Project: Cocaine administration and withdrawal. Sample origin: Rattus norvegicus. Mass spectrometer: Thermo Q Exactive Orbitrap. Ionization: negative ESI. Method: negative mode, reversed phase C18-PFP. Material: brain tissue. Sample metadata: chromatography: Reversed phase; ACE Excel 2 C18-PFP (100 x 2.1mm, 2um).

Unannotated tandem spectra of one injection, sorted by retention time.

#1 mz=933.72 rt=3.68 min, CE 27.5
ProductMz:
539.25 540.26 591.26 619.13 637.28 638.29 646.08 674.52 681.56 682.39 700.77 701.47 709.77 710.60 711.62 758.30 759.12 767.68 833.92 856.34 883.21 901.58 902.31 903.08 903.94 916.55 918.19 924.77
height:
18.4 5.0 10.2 9.7 22.3 6.8 6.1 10.5 45.3 11.8 7.3 6.9 100.0 71.3 3.5 3.6 10.0 14.0 15.9 5.3 3.6 5.8 5.0 6.7 3.4 12.1 4.5 16.7

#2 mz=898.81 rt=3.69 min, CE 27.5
ProductMz:
785.75 786.46 839.64 840.53 846.25 854.60 855.46 861.83 867.59 868.55 876.58 877.50 883.56
height:
5.4 4.6 8.3 3.7 3.7 18.3 3.1 47.0 3.8 3.4 100.0 19.6 7.3

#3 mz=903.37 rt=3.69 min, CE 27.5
ProductMz:
397.33 414.33 448.32 453.91 470.33 471.26 505.21 511.22 562.18 567.24 584.20 619.39 620.44 641.33 642.48 680.40 732.42 733.38 738.44 754.35 755.44 789.33 790.67 791.66 858.53 884.56 885.46 886.37
height:
18.4 10.1 8.0 11.9 10.2 11.4 19.2 9.7 25.2 8.8 13.0 44.0 16.2 11.0 8.2 11.7 31.2 9.0 9.7 37.8 10.4 24.0 24.9 10.4 11.1 43.0 100.0 40.9

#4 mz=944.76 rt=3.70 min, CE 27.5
ProductMz:
539.30 542.15 561.24 613.30 614.24 659.13 660.37 692.62 693.42 720.02 721.11 722.09 769.64 778.77 804.05 807.62 808.88 831.80 833.91 844.62 845.44 902.17 912.86 914.28 922.39 923.72 925.06 935.58
height:
5.3 6.3 7.4 13.5 7.7 23.7 9.1 31.2 5.5 10.2 100.0 38.3 7.4 39.3 5.0 6.1 7.2 9.9 4.9 7.5 6.5 5.8 6.8 14.0 7.2 7.2 5.8 8.2

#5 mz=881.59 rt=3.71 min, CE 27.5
ProductMz:
708.46 766.52 775.78 776.58 788.41 792.87 817.44 821.88 822.86 826.17 826.96 833.18 843.39 844.06 847.56 848.19 865.35 867.80 868.43
height:
7.8 3.0 3.1 2.0 2.8 32.6 4.2 69.3 3.4 28.5 9.1 2.3 4.6 2.4 11.9 100.0 2.5 3.1 2.7

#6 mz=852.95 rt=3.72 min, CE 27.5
ProductMz:
516.58 526.26 699.72 708.49 764.44 766.41 767.34 775.63 776.66 793.11 797.59 798.28 810.61 814.93 818.98 819.67 820.68 840.67
height:
3.7 2.3 2.1 9.8 8.9 4.2 3.1 11.2 2.4 8.3 10.7 4.0 5.2 19.6 2.0 100.0 5.8 4.4

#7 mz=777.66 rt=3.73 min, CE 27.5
ProductMz:
483.54 709.05 709.82 717.12 718.32 725.80 726.55 732.47 752.66 757.73 761.88 762.62 763.88 765.27 766.68
height:
2.2 2.7 2.1 16.0 2.4 6.3 3.1 3.3 2.1 26.4 100.0 21.5 6.0 4.9 3.0

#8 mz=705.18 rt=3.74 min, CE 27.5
ProductMz:
506.94 517.01 634.09 634.78 644.10 652.15 655.50 656.25 657.11 657.73 660.82 661.43 662.51 674.62 675.26 678.41 687.63 689.27
height:
3.1 7.9 5.5 2.8 2.8 11.4 2.3 3.1 4.0 2.7 13.0 3.0 2.4 4.5 9.1 100.0 3.1 2.7

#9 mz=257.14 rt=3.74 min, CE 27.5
ProductMz:
195.16 196.11 239.14 240.29
height:
52.6 5.8 100.0 13.5

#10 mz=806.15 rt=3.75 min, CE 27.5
ProductMz:
717.54 785.68 786.34 790.60 794.93
height:
2.2 2.5 9.4 100.0 5.3

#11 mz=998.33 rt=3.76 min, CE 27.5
ProductMz:
648.45 701.31 710.29 719.31 720.44 736.35 738.56 745.60 746.70 765.10 766.09 773.85 774.65 775.65 822.64 831.74 832.78 864.62 869.73 897.38 898.28 959.84 960.78 966.76 967.64 979.99 988.66 989.71
height:
4.8 3.4 16.5 23.7 6.7 3.8 6.5 44.6 9.4 30.0 3.5 100.0 72.9 10.0 15.7 12.6 3.4 4.3 4.2 15.6 8.7 3.2 7.3 4.4 4.2 11.0 30.5 5.1

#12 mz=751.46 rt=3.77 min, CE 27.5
ProductMz:
395.29 506.83 516.70 517.48 674.15 675.16 693.17 696.28 702.49 707.01 708.35 713.58 717.49 718.14 724.83 729.03 731.83 733.60 735.86 736.76 738.03 739.25 739.96 740.76
height:
2.0 3.4 11.2 2.5 9.1 4.1 2.2 33.9 4.6 42.1 13.3 19.3 14.0 100.0 9.0 2.1 4.7 5.6 75.8 2.1 3.5 3.0 10.2 6.2

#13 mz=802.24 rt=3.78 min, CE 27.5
ProductMz:
510.95 516.81 686.85 708.31 709.07 753.10 753.93 756.97 757.87 764.23 766.49 768.81 775.61 776.44 779.81 781.89 782.71 786.00 786.89 789.04 791.02 791.68
height:
3.3 8.4 2.9 4.9 3.6 7.8 2.0 2.6 62.5 15.4 6.2 100.0 28.5 7.3 5.6 2.2 4.9 4.9 35.1 2.2 9.3 2.7

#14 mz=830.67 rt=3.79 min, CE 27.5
ProductMz:
708.72 766.63 775.37 776.15 781.81 786.38 792.93 797.30 810.85 815.35 819.42
height:
3.5 2.9 6.2 5.0 5.3 90.4 7.6 100.0 7.5 80.5 6.7

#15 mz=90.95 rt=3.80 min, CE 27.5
ProductMz:
58.99 71.02 88.96 90.98
height:
4.0 6.5 4.1 100.0

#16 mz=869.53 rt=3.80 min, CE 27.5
ProductMz:
522.44 528.38 618.45 659.49 694.49 738.47 739.46
height:
2.2 2.3 3.4 4.6 3.6 100.0 35.7

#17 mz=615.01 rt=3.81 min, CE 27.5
ProductMz:
423.52 570.50 577.24 581.04 581.66 586.22 595.03 599.02 599.63 601.42 602.76 603.81
height:
4.9 5.1 8.3 2.3 100.0 2.2 5.0 18.4 27.2 5.7 2.0 9.1

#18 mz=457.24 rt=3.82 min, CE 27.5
ProductMz:
299.15 311.15 312.50 313.15 314.20 343.19 345.10 346.19 360.20 375.20 376.33 377.18 378.11 414.33
height:
3.2 7.7 5.4 16.3 4.7 26.3 97.9 25.5 2.6 65.4 21.2 100.0 23.5 3.5

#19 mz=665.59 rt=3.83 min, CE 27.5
ProductMz:
472.39 487.16 600.47 627.92 632.44 646.21 648.84 652.28 653.40
height:
2.4 2.3 3.3 8.8 100.0 2.3 3.9 12.4 2.5

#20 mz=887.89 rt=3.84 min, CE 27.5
ProductMz:
414.97 472.21 473.07 487.31 488.19 496.33 497.22 795.39 800.68 825.72 826.58 833.58 837.46 838.43 842.75 843.66 849.42 860.26 861.45 864.04 865.56 866.47 869.58 870.21 871.17 871.98 875.66 876.43
height:
2.3 4.2 3.2 15.8 3.2 6.3 2.8 3.1 6.1 31.8 6.9 10.0 13.4 4.6 2.7 100.0 4.5 2.7 4.8 2.2 7.3 3.4 14.5 20.8 2.7 6.9 33.8 5.7

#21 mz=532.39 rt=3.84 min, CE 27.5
ProductMz:
232.16 248.99 269.86 310.49 311.32 314.70 318.85 320.70 324.18 327.41 330.58 331.32 332.01 383.47 409.40 481.24 487.38 496.44 497.64 499.35 501.07 509.02 511.11 513.33 514.24 515.19 523.05 523.99
height:
4.3 19.2 4.3 59.0 20.1 7.4 7.0 83.2 7.0 5.1 78.3 29.5 9.6 3.6 15.1 9.9 10.3 100.0 9.7 3.7 5.2 6.6 7.5 9.3 9.5 5.4 6.3 7.0

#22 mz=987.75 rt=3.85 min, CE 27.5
ProductMz:
728.64 729.52 756.50 757.49 763.85 764.59 783.58 791.66 792.71 793.84 801.62 840.96 841.77 850.00 850.62 851.60 859.49 876.25 877.22 887.67 888.60 894.74 910.02 910.71 956.66 965.46 969.72 978.78
height:
25.4 4.4 17.0 14.8 35.2 44.0 7.7 10.4 100.0 12.5 5.5 4.6 3.7 4.9 8.0 2.0 2.3 79.4 15.1 17.5 5.4 5.2 5.1 6.6 4.7 6.8 9.2 5.1

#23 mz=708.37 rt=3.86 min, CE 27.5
ProductMz:
364.27 368.64 478.93 512.21 536.65 557.71 566.63 578.39 581.44 582.51 632.42 645.59 646.78 647.97 648.63 653.91 656.80 661.26 663.42 665.70 689.09 689.93 691.44 692.21 693.06 694.66 696.09 696.90
height:
4.6 4.6 5.9 4.2 5.2 5.9 8.4 3.9 100.0 18.2 5.7 6.5 8.4 3.8 4.0 7.7 17.5 11.4 3.9 9.1 4.0 5.5 4.7 5.5 13.6 6.7 6.2 7.5

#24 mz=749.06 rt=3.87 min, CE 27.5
ProductMz:
349.28 421.48 422.11 441.61 647.94 648.91 654.66 663.01 664.13 689.03 692.81 715.17 716.11 737.65
height:
2.6 4.0 3.6 8.1 5.9 2.2 6.2 100.0 24.6 2.1 3.9 10.7 2.8 2.9

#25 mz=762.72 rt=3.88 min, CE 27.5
ProductMz:
256.18 557.66 618.55 727.44 732.54 735.31 736.60 737.86 739.51 740.33 742.17 742.85 744.12 745.02 747.00 747.84 750.36 751.46 752.26 753.09
height:
3.3 3.2 6.0 2.9 3.4 5.9 3.0 4.9 33.4 4.9 5.3 15.2 74.2 3.2 100.0 29.1 27.1 23.0 21.1 10.1

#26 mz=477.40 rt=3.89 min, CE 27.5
ProductMz:
233.05 314.11 343.37 391.30 392.38 415.29 416.40 433.29 459.29 460.38
height:
2.0 2.8 2.7 100.0 21.8 73.2 14.1 2.7 42.5 12.7

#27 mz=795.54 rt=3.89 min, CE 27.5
ProductMz:
473.87 483.81 493.76 503.75 715.11 715.77 716.93 727.19 741.10 741.91 747.07 752.01 756.10 757.06 759.40 761.57 765.28 771.37 774.73 775.53 776.29 778.78 779.77 780.39 781.06 781.67 783.38 785.84
height:
7.2 5.7 4.4 3.8 11.2 5.7 4.3 4.7 11.3 5.8 3.4 2.9 100.0 12.6 7.2 3.4 13.2 9.2 5.3 6.0 6.5 4.0 9.2 5.7 7.6 4.2 6.8 13.4

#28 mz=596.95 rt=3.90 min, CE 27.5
ProductMz:
423.48 544.98 548.74 556.12 559.00 560.58 563.59 573.75 574.44 576.85 578.28 579.10 580.31 581.42 584.95 586.03
height:
9.3 2.6 2.3 5.3 2.6 2.5 8.0 8.3 2.8 3.9 27.5 3.8 4.5 20.0 33.8 100.0

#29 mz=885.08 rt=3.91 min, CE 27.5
ProductMz:
616.42 660.24 693.44 700.54 708.60 709.55 766.47 774.12 775.46 791.71 796.30 797.08 820.55 821.46 825.41 829.70 839.57 847.02 847.88 851.64 852.80 868.78 871.72 872.52 874.46
height:
2.4 2.7 3.2 3.1 16.4 3.1 9.8 17.6 10.7 2.2 26.8 3.9 2.5 2.5 55.7 31.9 3.3 24.0 10.0 100.0 3.8 2.8 8.9 4.9 3.6

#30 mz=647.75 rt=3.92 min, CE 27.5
ProductMz:
219.93 352.18 592.37 599.58 602.45 603.41 607.00 608.30 609.77 614.28 615.25 616.33 618.07 623.58 628.25 629.42 631.04 631.98 634.35 635.63 636.39 637.42 638.42
height:
2.4 2.5 6.6 12.1 8.6 2.4 22.1 2.3 8.1 35.4 4.7 2.4 3.3 3.9 22.1 5.7 22.8 11.6 4.2 100.0 13.7 5.5 4.3
